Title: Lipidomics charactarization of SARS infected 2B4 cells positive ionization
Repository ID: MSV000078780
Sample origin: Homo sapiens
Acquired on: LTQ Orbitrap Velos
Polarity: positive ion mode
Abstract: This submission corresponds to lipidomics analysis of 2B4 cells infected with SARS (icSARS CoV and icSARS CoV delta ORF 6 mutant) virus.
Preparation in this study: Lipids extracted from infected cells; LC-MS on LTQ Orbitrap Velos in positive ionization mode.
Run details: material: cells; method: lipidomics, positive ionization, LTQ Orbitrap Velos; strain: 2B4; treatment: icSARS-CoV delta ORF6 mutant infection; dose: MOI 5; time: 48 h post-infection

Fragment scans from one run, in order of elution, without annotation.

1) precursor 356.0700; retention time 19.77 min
91.0567  0.24
92.0564  0.04
266.9970  0.05
267.9969  0.06
268.9764  0.09
269.9759  0.07
285.0074  0.87
286.0074  1.00
356.0676  0.23

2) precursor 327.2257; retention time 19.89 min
133.1480  0.12
135.0063  0.07
175.0456  0.05
177.0820  0.06
187.1057  0.05
211.1523  0.09
215.1780  0.05
221.2053  0.05
227.1607  0.04
229.1642  0.03
239.2027  0.06
243.2323  0.04
245.1240  0.11
250.9810  0.34
253.0744  0.07
257.2113  0.04
261.2252  0.07
265.1888  0.04
267.2019  0.06
270.2175  0.03
271.1275  0.53
281.2024  0.23
283.2648  0.07
284.2786  0.03
285.1910  0.17
291.2904  0.06
295.2235  0.04
299.1805  0.22
308.2166  0.09
309.2030  1.00
310.2655  0.06

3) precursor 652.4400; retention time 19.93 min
183.9738  1.00
184.9801  0.28
186.0001  0.11
291.1914  0.03
467.4013  0.04
509.1716  0.04
597.2642  0.04
634.4178  0.08
635.3591  0.15
652.4310  0.06

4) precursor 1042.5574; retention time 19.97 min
289.1294  0.15
493.2754  0.52
573.3535  0.15
777.4227  1.00
857.5470  0.31
909.4706  0.06
927.5513  0.04
1025.6195  0.12

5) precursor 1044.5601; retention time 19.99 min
289.1290  0.23
290.1784  0.14
291.2562  0.03
493.2409  0.24
494.2631  0.42
495.3485  0.24
573.4079  0.05
574.4680  0.11
575.4262  0.10
777.5007  0.17
778.5049  0.72
779.4540  1.00
819.5010  0.04
858.5774  0.17
859.5360  0.33
911.6065  0.05
929.6312  0.08
1009.6729  0.03
1014.5396  0.03
1026.4226  0.09
1027.6410  0.22

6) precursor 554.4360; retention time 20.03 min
295.1426  0.33
324.2564  0.03
354.2044  0.07
372.2281  1.00
413.2484  0.29
511.2858  0.05
536.3307  0.12
537.1827  0.14
554.4417  0.67

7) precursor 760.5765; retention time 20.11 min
184.0195  1.00
575.5109  0.13
606.5751  0.04
742.5104  0.07
743.4771  0.15
760.5671  0.03

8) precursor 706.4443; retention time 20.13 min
184.0069  1.00
184.9761  0.03
291.2559  0.04
521.3403  0.17
559.3433  0.10
565.5367  0.10
577.2228  0.82
580.4155  0.05
615.3870  0.06
633.3345  0.16
645.7770  0.05
648.6039  0.03
660.4831  0.08
670.8746  0.09
671.5649  0.08
687.8260  0.06
688.4889  0.46
689.4274  0.35
695.2272  0.03
697.6015  0.05

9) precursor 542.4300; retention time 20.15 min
139.0138  0.02
149.0596  0.03
150.0455  0.02
151.1523  0.02
167.1022  0.02
195.0676  0.28
196.0738  0.21
197.0594  0.04
281.1323  0.45
282.1223  0.54
283.1341  0.16
358.1875  0.14
359.1996  0.23
360.1968  0.10
367.1819  0.03
493.4345  0.03
494.4891  0.03
497.4707  0.02
507.4230  0.02
523.4833  0.05
524.4296  0.09
525.3763  0.11
542.4378  1.00

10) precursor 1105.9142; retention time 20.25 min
316.2526  0.16
484.1851  0.21
485.1904  0.14
499.4059  0.15
563.3135  0.15
615.2715  0.18
718.1884  0.23
749.5781  0.11
750.6650  0.16
765.3275  0.11
781.4180  0.11
793.7174  0.11
827.3936  0.13
838.4291  0.12
846.6996  0.12
871.6494  0.23
875.5474  0.21
876.5872  0.12
907.8162  0.13
912.5411  0.15
920.4379  0.19
929.6559  0.20
966.2407  0.13
991.5375  0.12
998.6160  0.11
1021.2552  0.31
1033.3069  0.17
1038.2850  0.14
1044.6323  0.16
1049.6794  0.20
1050.6843  0.13
1061.8096  0.20
1073.1875  0.13
1087.6659  0.28
1088.8556  1.00
1090.3802  0.19

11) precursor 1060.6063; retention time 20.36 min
251.1532  0.08
265.1245  0.07
535.3596  0.16
549.2929  0.34
777.5062  0.04
819.4341  0.89
833.4700  1.00
875.5205  0.04
1042.6674  0.06
1043.6232  0.23

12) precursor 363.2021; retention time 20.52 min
251.0446  0.68
307.1067  0.52
327.2266  0.32
363.2020  1.00

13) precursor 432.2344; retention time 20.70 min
179.0657  0.05
249.1437  0.09
261.1434  0.07
270.2769  0.05
279.1538  0.18
280.1573  0.04
319.1428  0.08
320.1461  0.08
321.2370  0.06
331.2209  0.09
332.2242  0.04
349.2314  0.12
350.2344  0.04
375.2048  0.74
376.2080  1.00
403.3140  0.13
404.3181  0.05

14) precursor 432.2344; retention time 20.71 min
279.1228  0.12
289.2013  0.04
320.9098  0.05
322.9725  0.04
361.2397  0.14
362.2684  0.05
375.2094  0.82
376.2114  1.00
403.3045  0.07
404.3531  0.04
414.2845  0.11
415.2319  0.22

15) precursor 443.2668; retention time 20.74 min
237.0796  0.10
270.2560  0.04
288.2350  0.15
289.2285  0.05
317.1416  0.04
359.2120  0.03
369.2167  0.05
373.0736  0.05
386.2357  0.05
387.1890  1.00
388.2094  0.06
397.2357  0.07
407.2478  0.05
415.1904  0.07
424.2568  0.04
425.2484  0.32
426.1852  0.11

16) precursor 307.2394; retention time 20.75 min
145.0999  0.19
195.1151  0.07
201.1620  0.27
251.0445  0.96
251.1765  0.09
307.2392  1.00

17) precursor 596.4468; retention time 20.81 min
140.9954  0.04
281.1123  0.21
304.2485  0.04
337.1734  1.00
338.1883  0.04
414.2429  0.05
578.3637  0.05
596.4427  0.46

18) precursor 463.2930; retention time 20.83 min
333.1536  0.03
351.1793  0.05
389.2134  0.64
407.2210  1.00
445.2695  0.56
446.0163  0.03

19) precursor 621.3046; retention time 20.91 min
565.2641  1.00
566.2761  0.28
603.4741  0.03

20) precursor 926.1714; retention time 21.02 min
339.9651  0.09
552.1338  1.00
552.7357  0.04
570.1190  0.12
909.1166  0.11

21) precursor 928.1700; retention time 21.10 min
340.0322  0.10
341.9616  0.07
552.1553  0.75
553.2200  0.28
554.1685  1.00
570.1179  0.06
571.1505  0.03
572.1420  0.11
910.2177  0.07
911.1723  0.22

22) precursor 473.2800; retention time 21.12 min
163.0952  0.03
311.1241  0.34
323.1255  0.07
389.2229  1.00
399.1962  0.09
417.2066  0.29
455.2669  0.29

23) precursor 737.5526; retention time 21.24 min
177.0493  0.08
184.0208  0.15
263.2285  0.19
397.2007  0.05
453.2087  0.07
471.4225  0.07
477.5008  0.05
495.5256  0.07
552.4708  0.15
575.8409  0.04
578.5541  0.05
596.4621  0.09
601.5012  0.07
639.5831  0.30
647.4294  0.05
664.4644  0.06
667.3701  0.06
677.4161  0.09
679.4457  0.10
681.2200  0.14
682.1669  0.05
684.4310  0.06
691.4772  0.12
693.6356  0.06
701.5483  0.12
702.5594  0.07
706.9665  0.08
709.6926  0.06
719.5092  1.00
720.5034  0.51
721.5624  0.07
726.0286  0.06
727.2352  0.08
728.2161  0.11
729.1100  0.08
733.6158  0.05

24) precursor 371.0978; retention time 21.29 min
91.0568  0.12
149.0435  0.03
266.9969  0.04
268.9760  0.08
281.0490  0.03
285.0075  1.00
299.0594  0.04
313.1775  0.11
315.1568  0.23
355.0669  0.38

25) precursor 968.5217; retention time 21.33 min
289.1903  0.04
419.2381  0.09
493.3644  0.06
573.3606  0.31
702.4832  0.03
703.4526  1.00
708.6500  0.03
759.5536  0.09
817.4815  0.22
835.4099  0.07
853.5396  0.05
857.5434  0.49
883.6473  0.05
895.5173  0.04
912.5601  0.04
932.5770  0.04
933.5980  0.05
950.6476  0.37
951.5511  0.71

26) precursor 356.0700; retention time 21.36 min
91.0568  0.18
180.1131  0.05
192.1132  0.04
266.9968  0.05
267.9966  0.05
268.9762  0.07
269.9763  0.09
285.0077  0.79
286.0077  1.00
327.2291  0.04
340.0361  0.04
356.0679  0.82

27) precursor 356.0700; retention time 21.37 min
164.1002  0.05
177.0622  0.07
180.0789  0.47
192.0700  0.27
193.0591  0.05
227.1911  0.05
266.9597  0.19
267.9714  0.20
283.1380  0.07
299.1344  0.08
300.1332  0.71
302.2354  0.05
320.2831  0.24
321.2911  0.06
328.2114  0.07
337.2906  0.46
338.2832  1.00
339.2571  0.30

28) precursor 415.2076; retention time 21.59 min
119.0574  1.00
127.0043  0.08
132.9935  0.05
270.2650  0.04
277.0690  0.08
279.0777  0.03
295.0924  0.26
397.2718  0.07

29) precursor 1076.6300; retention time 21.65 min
265.1976  0.09
266.2100  0.04
549.4398  0.10
550.4290  0.22
551.4213  0.11
833.4757  0.11
834.5000  0.50
835.4985  1.00
1041.6376  0.03
1058.7581  0.08
1059.6930  0.15

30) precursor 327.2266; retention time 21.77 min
109.1494  0.04
127.0555  0.03
133.0153  0.07
135.0645  0.11
173.0179  0.04
175.0874  0.05
177.0999  0.04
201.0606  0.03
209.0541  0.06
215.1250  0.10
221.1046  0.06
225.2305  0.03
229.2244  0.04
231.2023  0.04
239.1543  0.05
243.1870  0.04
245.2371  0.05
249.1912  0.04
250.9575  0.25
253.2369  0.08
257.1338  0.06
267.2663  0.12
269.2168  0.04
271.1092  0.67
281.0867  0.17
283.1900  0.05
285.2964  0.10
291.2838  0.11
298.2840  0.11
299.2062  1.00
300.2222  0.03
308.3854  0.04
309.1821  0.79
310.1659  0.07
318.3171  0.05

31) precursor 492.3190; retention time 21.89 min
126.0207  0.72
171.1364  0.14
184.0714  0.13
188.9507  0.07
193.1531  0.13
199.1678  0.12
210.1814  0.22
211.1245  0.09
211.1882  0.11
222.2444  0.09
227.2098  0.12
236.2334  0.15
239.1645  0.10
252.2658  0.10
264.2670  0.42
270.2771  0.08
284.7380  0.08
310.9053  0.08
323.1014  0.10
324.1053  0.16
324.2159  0.10
345.2363  0.53
346.2415  0.20
352.7214  0.09
362.1574  0.16
377.8743  0.09
379.1643  0.19
380.1664  0.36
386.3032  0.12
391.2776  0.95
392.2809  0.60
418.2181  0.18
435.2166  0.10
436.2287  0.50
445.3247  1.00
446.3272  0.92

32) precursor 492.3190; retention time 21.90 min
391.3329  0.06
418.3438  0.08
419.3135  0.07
435.1610  0.09
436.2188  0.51
445.3621  0.14
446.3127  0.14
456.2885  0.04
457.3221  0.05
474.3755  0.29
475.2993  1.00
483.4670  0.21
492.3188  0.20

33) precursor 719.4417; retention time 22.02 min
184.0134  0.08
368.1475  0.03
478.1983  0.05
488.2410  0.18
516.2234  0.11
534.2086  0.18
544.3249  1.00
578.5637  0.04
590.1559  0.05
600.3759  0.19
656.5105  0.11
689.2893  0.13
701.5029  0.09

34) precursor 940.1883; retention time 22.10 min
339.9703  0.08
566.1392  1.00
566.7619  0.05
584.1631  0.13
923.1010  0.11

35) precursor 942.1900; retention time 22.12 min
339.9526  0.07
342.0155  0.04
566.1818  0.63
567.1710  0.26
568.1641  1.00
584.1799  0.08
586.1585  0.12
925.0619  0.19

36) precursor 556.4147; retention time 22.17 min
197.0324  0.04
241.0639  0.05
270.2396  0.77
283.1656  0.03
297.1229  1.00
304.3227  0.03
374.2096  0.09
415.2760  0.12
500.4247  0.03
538.3203  0.10
539.4185  0.23

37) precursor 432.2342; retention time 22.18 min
98.9833  0.06
147.0790  0.10
171.1362  0.23
172.1397  0.17
184.0714  0.04
233.1491  0.12
234.1514  0.03
245.1487  0.40
246.1518  0.06
270.2764  0.04
273.2190  0.14
279.1907  0.11
299.1990  0.06
303.2266  0.10
312.2953  0.03
315.2264  1.00
316.2294  0.51
329.2416  0.32
330.2449  0.21
341.2809  0.04
349.2665  0.09
350.2675  0.04
361.2324  0.38
362.2346  0.08
385.3033  0.14
386.3067  0.05
414.0775  0.04

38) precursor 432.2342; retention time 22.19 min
147.0753  0.32
171.1530  0.17
172.1011  0.17
209.0368  0.04
211.0584  0.04
273.1625  1.00
279.1361  0.05
289.2095  0.08
315.2351  0.35
316.2800  0.19
317.3048  0.06
319.1310  0.05
320.8678  0.31
321.9756  0.04
322.8828  0.26
329.1833  0.37
330.2364  0.26
344.0438  0.06
345.2031  0.05
349.1966  0.20
350.2971  0.07
361.2888  0.50
362.3011  0.18
369.2416  0.16
375.3000  0.11
376.2692  0.16
385.3113  0.16
386.2794  0.11
387.4010  0.07
397.3980  0.04
401.2982  0.06
402.2458  0.05
413.3507  0.11
414.2695  0.57
415.2362  1.00
423.4735  0.11

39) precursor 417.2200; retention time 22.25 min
119.0406  0.04
129.0507  0.21
297.1040  0.08
305.0518  0.04
311.1303  0.07
323.1151  0.04
347.1442  0.06
361.1519  1.00
375.1773  0.06
389.2392  0.78
399.2534  0.25

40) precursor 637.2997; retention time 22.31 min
184.0718  0.44
337.0208  0.11
353.1843  0.12
393.0826  0.19
469.1128  0.09
525.1746  0.59
581.2354  1.00
